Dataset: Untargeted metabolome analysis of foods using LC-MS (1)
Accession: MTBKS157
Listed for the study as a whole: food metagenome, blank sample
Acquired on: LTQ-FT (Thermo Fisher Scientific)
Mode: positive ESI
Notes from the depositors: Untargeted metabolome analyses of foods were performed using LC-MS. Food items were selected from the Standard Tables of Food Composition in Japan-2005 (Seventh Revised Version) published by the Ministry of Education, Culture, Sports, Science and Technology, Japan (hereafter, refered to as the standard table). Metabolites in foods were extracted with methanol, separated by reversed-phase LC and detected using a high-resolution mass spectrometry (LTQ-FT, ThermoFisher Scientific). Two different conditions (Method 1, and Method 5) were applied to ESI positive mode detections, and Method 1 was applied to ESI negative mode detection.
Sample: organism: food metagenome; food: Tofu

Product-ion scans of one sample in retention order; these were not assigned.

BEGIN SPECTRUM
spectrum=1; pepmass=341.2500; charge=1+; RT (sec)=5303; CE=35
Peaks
323.250 : 100;
305.317 : 3;
247.257 : 2;
135.061 : 2
END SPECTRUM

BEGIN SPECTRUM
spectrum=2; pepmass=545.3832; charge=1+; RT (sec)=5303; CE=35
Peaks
527.466 : 100;
277.343 : 20;
471.534 : 15;
453.446 : 12;
509.414 : 7;
295.231 : 6;
429.420 : 5;
499.464 : 4;
425.467 : 4;
435.345 : 4;
269.260 : 4;
445.440 : 3;
501.233 : 3;
491.355 : 3;
279.270 : 2;
409.457 : 2;
496.775 : 2;
390.348 : 2
END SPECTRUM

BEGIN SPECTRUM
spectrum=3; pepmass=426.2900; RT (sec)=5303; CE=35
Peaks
408.208 : 100;
409.277 : 23;
354.162 : 20;
369.320 : 14;
342.956 : 11;
365.249 : 11;
379.289 : 10;
169.185 : 9;
202.117 : 8;
367.387 : 8;
239.075 : 7;
192.980 : 7;
323.394 : 6;
391.356 : 5;
314.217 : 5;
263.212 : 5;
370.316 : 4;
407.374 : 4;
299.056 : 4;
182.895 : 4;
272.172 : 4;
355.398 : 4;
411.447 : 4;
290.276 : 3;
205.130 : 3;
381.385 : 3;
384.424 : 3;
279.204 : 2;
155.928 : 2;
332.150 : 2;
395.305 : 2
END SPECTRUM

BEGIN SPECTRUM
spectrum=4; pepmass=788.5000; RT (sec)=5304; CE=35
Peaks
770.341 : 100;
652.395 : 69;
670.443 : 60;
752.374 : 54;
603.577 : 10;
611.578 : 8;
357.130 : 7;
629.531 : 6;
753.016 : 6;
421.412 : 5;
734.763 : 5;
771.377 : 4;
646.683 : 4;
727.475 : 3;
673.997 : 3;
502.307 : 3;
529.419 : 2;
728.510 : 2;
298.273 : 2
END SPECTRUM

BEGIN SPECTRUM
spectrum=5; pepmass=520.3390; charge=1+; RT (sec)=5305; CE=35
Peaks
502.444 : 100;
183.977 : 19;
503.048 : 2
END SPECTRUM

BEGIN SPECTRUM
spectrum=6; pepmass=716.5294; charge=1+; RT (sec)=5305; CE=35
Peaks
699.349 : 100;
698.184 : 49;
663.493 : 29;
545.313 : 26;
543.347 : 21;
247.070 : 16;
505.492 : 16;
562.563 : 16;
544.570 : 15;
423.187 : 14;
603.429 : 13;
529.117 : 12;
465.251 : 11;
580.930 : 11;
401.376 : 10;
487.803 : 10;
655.617 : 8;
680.428 : 8;
626.260 : 8;
617.374 : 8;
375.177 : 8;
409.396 : 7;
551.009 : 7;
506.258 : 7;
619.657 : 7;
454.503 : 6;
681.324 : 5;
593.498 : 5;
507.035 : 5;
595.514 : 5;
569.634 : 5;
673.657 : 5;
442.894 : 4;
539.379 : 4;
331.342 : 4;
563.543 : 4
END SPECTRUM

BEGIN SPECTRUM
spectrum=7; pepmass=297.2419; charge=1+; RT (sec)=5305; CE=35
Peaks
279.184 : 100;
251.140 : 7;
239.119 : 6;
225.170 : 5;
197.225 : 5;
237.068 : 4;
261.127 : 4;
233.225 : 4;
211.177 : 3;
139.009 : 3;
221.217 : 2;
243.162 : 2;
183.071 : 2;
169.072 : 2
END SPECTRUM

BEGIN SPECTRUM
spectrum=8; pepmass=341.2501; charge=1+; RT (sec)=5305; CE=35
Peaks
323.299 : 100;
247.163 : 3;
305.279 : 3;
157.148 : 2
END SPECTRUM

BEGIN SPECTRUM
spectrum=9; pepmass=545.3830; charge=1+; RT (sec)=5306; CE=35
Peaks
527.436 : 100;
277.289 : 18;
431.374 : 18;
471.344 : 12;
435.450 : 11;
453.331 : 9;
509.499 : 8;
474.924 : 5;
496.108 : 5;
337.034 : 4;
491.735 : 4;
425.150 : 4;
417.502 : 3;
413.770 : 3;
157.101 : 3;
227.157 : 2;
202.948 : 2;
503.985 : 2;
289.127 : 2
END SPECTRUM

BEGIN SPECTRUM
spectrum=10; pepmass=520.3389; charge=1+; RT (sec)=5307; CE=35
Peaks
502.414 : 100;
184.008 : 15
END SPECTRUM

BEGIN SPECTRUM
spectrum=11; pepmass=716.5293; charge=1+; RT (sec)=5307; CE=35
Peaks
699.496 : 100;
698.643 : 74;
697.899 : 47;
658.794 : 43;
595.265 : 42;
662.806 : 28;
663.571 : 23;
619.286 : 22;
679.795 : 22;
674.796 : 21;
527.607 : 20;
423.363 : 18;
265.247 : 16;
581.186 : 15;
330.873 : 14;
670.195 : 14;
575.586 : 13;
405.379 : 12;
427.458 : 11;
589.337 : 11;
402.274 : 11;
568.346 : 10;
409.707 : 10;
383.369 : 9;
603.991 : 8;
587.494 : 8;
617.556 : 8;
680.597 : 7;
355.120 : 7;
536.555 : 7;
518.953 : 7;
605.767 : 7;
545.198 : 7;
431.514 : 5;
294.955 : 5;
683.251 : 5
END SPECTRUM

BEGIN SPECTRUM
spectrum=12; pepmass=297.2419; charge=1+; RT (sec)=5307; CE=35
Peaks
279.230 : 100;
239.135 : 11;
197.084 : 6;
225.166 : 4;
237.170 : 4;
261.299 : 4;
211.190 : 4;
183.052 : 3;
233.093 : 3;
221.086 : 2;
243.211 : 2;
255.168 : 2;
257.033 : 2
END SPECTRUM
